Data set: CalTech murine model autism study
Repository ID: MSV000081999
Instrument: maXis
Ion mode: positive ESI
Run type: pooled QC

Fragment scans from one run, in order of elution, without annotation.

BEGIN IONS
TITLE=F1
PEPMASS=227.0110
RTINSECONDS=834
84.959 58
98.974 35
113.960 22
117.980 32
134.994 24
140.001 73
143.956 21
143.996 27
155.976 25
158.011 100
163.966 31
176.022 55
184.986 32
185.985 70
186.953 30
203.993 31
204.022 23
204.966 27
END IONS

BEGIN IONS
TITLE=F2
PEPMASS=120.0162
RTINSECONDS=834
90.946 6
93.002 5
97.008 6
97.951 8
99.009 5
100.017 6
107.013 5
108.014 100
109.006 5
111.965 8
112.982 15
113.962 11
114.954 5
115.962 9
117.015 7
118.020 5
END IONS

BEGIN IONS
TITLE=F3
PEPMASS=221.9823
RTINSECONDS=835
95.975 22
97.970 11
98.967 12
113.964 12
115.979 16
119.047 12
139.964 18
139.995 12
141.959 100
149.144 13
149.994 11
157.967 12
159.968 64
160.964 23
180.991 16
182.979 19
200.979 12
218.884 11
END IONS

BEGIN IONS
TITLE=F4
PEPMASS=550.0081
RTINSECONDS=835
113.964 5
115.958 16
133.970 7
229.922 9
247.928 5
319.936 5
341.930 7
352.795 5
411.934 5
431.948 6
444.788 6
445.830 5
453.936 6
463.436 6
481.829 5
526.993 100
527.494 14
538.500 8
END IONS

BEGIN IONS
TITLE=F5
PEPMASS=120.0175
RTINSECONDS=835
78.952 7
79.000 9
89.959 7
96.009 34
97.009 10
97.952 9
98.022 6
100.014 9
105.016 10
108.015 100
108.039 7
111.967 16
112.026 8
112.978 11
113.964 45
114.022 8
117.015 8
118.020 26
END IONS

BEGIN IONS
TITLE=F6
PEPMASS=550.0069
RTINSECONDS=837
113.967 6
115.959 54
133.970 12
290.926 5
356.034 7
401.780 7
426.901 8
445.355 7
450.907 7
459.958 8
470.983 11
517.990 6
518.237 8
526.993 100
527.487 18
527.992 20
538.507 9
538.984 8
END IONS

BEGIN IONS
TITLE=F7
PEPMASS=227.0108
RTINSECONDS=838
84.960 43
98.973 61
113.963 83
116.985 34
117.980 14
125.983 26
136.949 14
139.985 20
140.002 69
143.959 29
157.989 55
158.010 82
163.940 29
167.004 20
168.990 15
184.980 19
185.987 100
187.954 15
END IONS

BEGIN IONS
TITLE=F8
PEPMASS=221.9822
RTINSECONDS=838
87.862 11
98.978 20
139.960 11
140.001 22
140.965 14
141.934 21
141.960 92
149.963 14
157.970 15
159.968 100
177.975 12
182.990 43
187.939 13
192.999 11
198.021 13
198.978 18
199.160 12
212.268 12
END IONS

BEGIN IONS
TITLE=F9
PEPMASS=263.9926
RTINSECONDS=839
120.975 15
149.963 18
156.991 17
157.969 22
169.951 18
175.987 25
180.955 14
182.911 13
191.990 17
193.988 23
204.999 12
209.985 12
214.882 15
215.888 13
217.982 14
221.982 100
228.960 14
240.941 13
END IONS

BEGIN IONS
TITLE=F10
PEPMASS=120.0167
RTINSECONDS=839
76.997 8
90.948 6
94.013 18
96.992 6
97.015 36
100.010 9
100.941 7
107.992 7
108.014 100
108.958 11
109.016 11
111.977 18
112.979 5
113.962 44
114.984 10
117.014 12
118.017 24
END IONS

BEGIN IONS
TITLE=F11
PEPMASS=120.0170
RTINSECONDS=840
79.018 5
89.966 5
96.009 14
97.015 5
99.003 11
107.932 4
108.014 100
108.038 5
108.943 5
108.966 8
109.017 9
111.963 14
112.982 12
113.964 24
116.022 8
117.012 7
118.011 5
END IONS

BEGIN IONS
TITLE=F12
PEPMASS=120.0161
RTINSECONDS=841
87.006 9
96.008 8
99.011 9
108.014 100
108.952 6
109.016 13
111.971 10
112.980 22
113.964 19
116.025 6
118.013 15
END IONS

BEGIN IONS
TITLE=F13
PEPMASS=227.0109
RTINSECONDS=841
84.957 20
97.969 14
98.974 31
113.962 46
116.971 14
117.981 15
125.986 18
131.973 13
140.003 80
157.984 16
158.013 100
176.020 20
181.002 14
184.974 25
186.002 18
186.957 18
204.023 20
204.973 22
END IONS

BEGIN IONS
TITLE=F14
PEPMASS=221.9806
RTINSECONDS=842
113.962 23
137.963 14
138.967 13
140.964 34
141.955 100
149.965 15
157.973 19
159.966 89
163.042 13
172.948 14
173.984 40
175.983 27
181.028 23
182.997 15
187.094 16
193.002 19
198.949 14
200.957 25
END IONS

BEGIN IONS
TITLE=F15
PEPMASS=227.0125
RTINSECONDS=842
84.958 18
98.976 42
113.964 100
131.973 24
139.962 16
140.000 66
157.991 45
158.012 29
159.983 14
162.991 49
176.023 46
181.951 20
185.983 21
186.952 16
186.983 18
204.001 19
204.966 29
205.016 15
END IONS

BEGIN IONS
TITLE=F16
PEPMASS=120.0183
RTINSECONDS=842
90.946 6
96.010 6
99.004 9
108.015 100
109.009 14
110.979 7
111.968 29
113.964 43
114.978 5
118.013 8
END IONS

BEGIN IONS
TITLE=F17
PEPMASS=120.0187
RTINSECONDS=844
85.945 9
91.054 15
94.015 18
96.015 23
102.090 8
104.024 15
108.015 100
109.019 24
110.016 10
111.968 13
112.980 10
113.963 18
117.017 19
117.958 14
118.010 25
END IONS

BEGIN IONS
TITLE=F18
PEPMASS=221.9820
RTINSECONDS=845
138.127 10
139.963 25
141.957 49
142.952 11
150.982 12
158.972 13
159.969 100
174.991 15
178.119 11
182.983 30
196.979 10
197.931 13
198.980 15
199.060 16
200.990 13
204.979 12
207.157 12
216.976 17
END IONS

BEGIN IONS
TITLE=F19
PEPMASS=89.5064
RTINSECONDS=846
77.999 16
86.006 11
87.004 100
END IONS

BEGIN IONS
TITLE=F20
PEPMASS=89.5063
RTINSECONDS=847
77.999 16
86.005 6
87.004 100
END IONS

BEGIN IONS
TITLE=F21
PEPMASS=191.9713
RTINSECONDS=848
131.946 30
132.958 50
137.116 15
142.953 50
144.046 16
149.958 25
150.937 39
150.967 83
167.949 16
168.946 17
169.935 14
171.987 14
173.961 34
173.989 14
174.971 21
177.981 18
178.891 14
191.970 100
END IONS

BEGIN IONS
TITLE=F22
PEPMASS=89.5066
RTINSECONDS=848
77.998 10
86.006 7
87.004 100
END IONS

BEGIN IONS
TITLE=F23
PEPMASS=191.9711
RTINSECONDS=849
100.941 8
130.970 10
132.958 54
134.928 9
142.953 33
149.962 17
150.942 15
150.968 48
155.978 13
167.972 11
173.958 16
173.984 20
174.148 10
174.981 17
175.027 11
178.006 9
189.968 9
191.972 100
END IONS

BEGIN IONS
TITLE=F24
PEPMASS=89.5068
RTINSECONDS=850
77.999 23
86.006 19
87.003 100
END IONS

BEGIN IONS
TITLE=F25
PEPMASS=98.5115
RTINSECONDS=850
78.000 27
86.008 11
87.004 100
90.014 4
96.009 58
END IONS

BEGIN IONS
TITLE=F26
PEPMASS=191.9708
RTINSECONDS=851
124.964 5
125.964 5
131.951 7
132.958 73
142.952 17
146.021 5
148.974 10
150.968 37
151.974 6
152.980 5
164.026 6
164.984 6
168.950 5
172.990 5
173.967 30
174.157 5
174.979 17
191.971 100
END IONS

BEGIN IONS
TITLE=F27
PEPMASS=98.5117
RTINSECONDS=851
77.999 18
79.000 4
82.996 8
86.006 11
87.003 100
95.011 12
96.008 35
97.004 6
END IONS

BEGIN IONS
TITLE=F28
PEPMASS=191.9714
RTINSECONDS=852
117.068 9
125.933 10
132.958 74
133.926 11
142.954 19
148.987 16
149.965 19
150.930 13
150.969 43
162.972 15
167.950 14
167.977 11
168.948 12
170.087 10
173.962 26
188.919 10
189.958 11
191.972 100
END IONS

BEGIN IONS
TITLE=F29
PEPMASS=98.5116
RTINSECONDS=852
77.997 8
87.004 100
90.948 7
96.009 43
END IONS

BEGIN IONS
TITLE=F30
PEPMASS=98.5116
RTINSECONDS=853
77.997 22
87.004 100
88.001 5
88.951 5
90.948 12
95.012 11
96.009 75
END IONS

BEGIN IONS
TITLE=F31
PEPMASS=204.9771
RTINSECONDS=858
102.966 31
121.966 30
123.963 20
132.957 31
146.985 14
157.001 14
158.975 68
162.970 29
165.014 19
172.979 14
176.960 17
176.984 100
177.984 19
178.956 20
180.999 35
181.981 39
183.023 42
193.985 34
END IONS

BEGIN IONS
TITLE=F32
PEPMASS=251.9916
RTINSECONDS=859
148.970 24
167.921 24
168.920 19
169.929 13
172.978 22
185.929 20
186.934 37
189.979 22
192.956 15
201.997 16
203.939 18
209.925 14
209.979 17
220.941 12
227.936 100
227.994 14
228.946 29
245.947 47
END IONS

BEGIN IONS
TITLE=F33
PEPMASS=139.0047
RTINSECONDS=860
79.012 8
84.938 20
96.993 8
98.975 100
99.949 8
104.972 14
116.987 44
120.960 12
120.981 8
125.969 11
126.968 8
134.994 18
139.002 29
END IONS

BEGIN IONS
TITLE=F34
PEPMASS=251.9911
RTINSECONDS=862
131.932 14
150.924 21
153.976 15
155.975 13
168.923 63
172.976 15
185.929 35
186.901 13
189.972 16
192.963 22
204.950 14
207.994 17
220.929 21
227.938 100
229.001 23
231.005 14
238.276 17
245.945 37
END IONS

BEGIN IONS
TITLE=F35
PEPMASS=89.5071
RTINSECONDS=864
77.999 14
82.997 6
86.006 14
87.004 100
END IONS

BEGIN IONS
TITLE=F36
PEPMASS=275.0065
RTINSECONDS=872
132.959 25
142.957 20
149.960 11
150.969 23
155.975 15
172.970 12
173.957 40
186.925 11
191.970 68
192.979 34
207.013 18
209.982 27
214.986 40
215.984 22
216.990 14
232.990 15
233.983 100
234.127 14
END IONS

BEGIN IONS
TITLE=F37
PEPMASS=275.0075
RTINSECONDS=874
112.944 13
132.959 55
133.959 20
150.970 30
172.972 15
173.960 52
173.985 24
181.921 13
190.986 20
191.972 100
204.986 18
207.049 17
207.995 15
208.895 18
209.982 22
214.991 29
232.991 29
233.983 57
END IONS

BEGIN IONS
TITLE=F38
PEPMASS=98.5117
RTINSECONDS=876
96.008 100
96.081 22
END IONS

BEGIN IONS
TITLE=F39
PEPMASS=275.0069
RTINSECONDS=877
131.947 16
132.956 42
136.982 9
144.984 12
149.957 15
150.966 11
155.977 10
158.927 10
173.957 19
174.973 10
191.972 100
192.973 12
204.981 12
209.986 24
210.989 9
214.991 22
232.996 16
251.995 20
END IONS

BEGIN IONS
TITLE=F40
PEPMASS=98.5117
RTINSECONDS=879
87.005 100
97.006 55
END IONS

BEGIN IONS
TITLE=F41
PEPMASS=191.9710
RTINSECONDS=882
130.999 9
132.959 66
135.026 12
138.130 9
143.956 9
149.014 10
149.963 10
150.968 50
154.976 10
165.033 14
167.959 10
168.946 8
173.958 21
173.994 10
174.920 8
174.972 13
179.994 10
191.971 100
END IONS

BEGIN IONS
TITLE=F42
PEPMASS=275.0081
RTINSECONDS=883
131.026 16
132.958 100
142.956 18
144.962 16
155.969 18
173.970 51
180.978 15
191.970 97
192.976 22
195.232 16
209.982 96
210.980 34
214.984 48
232.990 17
233.979 33
234.950 16
251.993 45
258.960 18
END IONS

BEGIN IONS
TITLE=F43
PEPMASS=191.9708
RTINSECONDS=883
100.969 12
131.957 18
132.958 75
136.992 12
142.951 28
144.982 12
145.099 12
146.011 13
149.957 17
150.970 58
151.864 14
158.931 12
167.973 20
172.980 21
173.960 52
173.989 26
174.968 24
191.970 100
END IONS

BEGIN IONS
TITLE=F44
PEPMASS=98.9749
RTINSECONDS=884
77.999 9
78.998 13
87.004 26
88.022 4
88.948 7
97.122 9
98.974 100
END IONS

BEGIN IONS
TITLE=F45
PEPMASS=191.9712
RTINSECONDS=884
98.977 7
110.976 9
128.994 10
132.958 26
142.954 27
143.015 7
149.939 10
149.962 13
150.932 6
150.972 22
152.000 7
164.034 7
165.033 7
167.988 10
170.959 9
173.958 12
174.978 9
191.972 100
END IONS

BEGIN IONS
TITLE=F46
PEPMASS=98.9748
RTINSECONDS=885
77.998 7
87.003 11
97.009 9
98.975 100
END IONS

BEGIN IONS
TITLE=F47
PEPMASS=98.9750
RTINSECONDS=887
79.016 3
82.998 6
90.946 3
96.009 26
98.975 100
END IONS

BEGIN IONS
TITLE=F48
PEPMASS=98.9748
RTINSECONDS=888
87.003 27
96.010 8
98.975 100
END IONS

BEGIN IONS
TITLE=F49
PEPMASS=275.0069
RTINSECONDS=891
112.952 17
130.960 23
131.951 20
132.957 57
142.955 18
150.967 25
155.970 17
158.940 23
173.958 20
173.983 23
174.988 23
190.982 24
191.971 100
209.982 47
214.949 17
214.995 38
233.981 27
251.996 35
END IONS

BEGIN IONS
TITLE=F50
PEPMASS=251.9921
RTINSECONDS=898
132.958 66
136.060 14
150.964 20
160.914 30
162.975 28
168.921 53
173.961 31
178.921 20
186.937 44
191.969 22
202.991 18
203.937 38
204.944 22
209.037 18
210.917 16
211.009 19
214.971 20
227.936 100
END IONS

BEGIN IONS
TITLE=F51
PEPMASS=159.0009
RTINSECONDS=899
80.944 4
98.975 100
107.017 7
113.965 8
114.955 5
115.974 6
116.972 10
116.987 15
117.936 5
118.939 8
119.010 5
123.076 6
132.961 13
142.952 9
142.984 6
146.960 5
151.969 14
156.958 4
END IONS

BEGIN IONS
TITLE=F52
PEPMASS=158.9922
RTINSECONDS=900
80.999 7
87.959 6
97.968 18
98.975 100
102.946 10
105.032 7
113.963 9
115.968 9
116.984 62
131.008 6
132.959 19
134.995 16
139.998 6
150.967 8
151.968 23
152.953 10
153.008 8
153.026 6
END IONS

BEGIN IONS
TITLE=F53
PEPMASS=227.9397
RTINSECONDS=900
84.960 55
98.975 100
116.986 23
117.984 13
125.987 25
132.963 13
136.924 15
140.001 68
144.976 23
157.989 16
158.015 34
162.923 15
162.993 21
180.024 19
180.999 18
208.921 17
209.029 15
219.018 15
END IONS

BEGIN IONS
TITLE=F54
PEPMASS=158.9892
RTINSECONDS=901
97.971 6
98.975 100
99.982 4
106.990 10
112.985 4
113.963 10
116.984 34
132.961 9
135.005 5
137.020 6
141.030 5
141.959 12
152.975 5
156.978 6
158.986 4
END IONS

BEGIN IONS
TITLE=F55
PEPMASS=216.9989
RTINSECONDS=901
90.947 21
98.975 25
100.944 9
111.984 7
116.984 11
132.958 100
142.953 24
150.969 65
155.974 58
167.970 10
168.979 18
173.960 39
173.985 46
174.975 12
191.971 98
192.974 10
195.013 8
209.983 36
END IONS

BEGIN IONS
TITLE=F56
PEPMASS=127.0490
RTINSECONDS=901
74.933 6
84.959 100
92.015 12
100.075 8
102.970 7
110.080 10
116.969 4
117.938 8
END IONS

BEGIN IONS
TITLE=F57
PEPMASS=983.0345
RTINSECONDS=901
419.994 7
436.808 11
469.802 9
482.277 10
506.827 10
507.824 8
511.585 8
530.748 8
544.198 8
667.612 7
790.000 7
806.219 9
814.459 11
818.151 14
921.907 8
922.010 100
923.005 9
938.028 6
END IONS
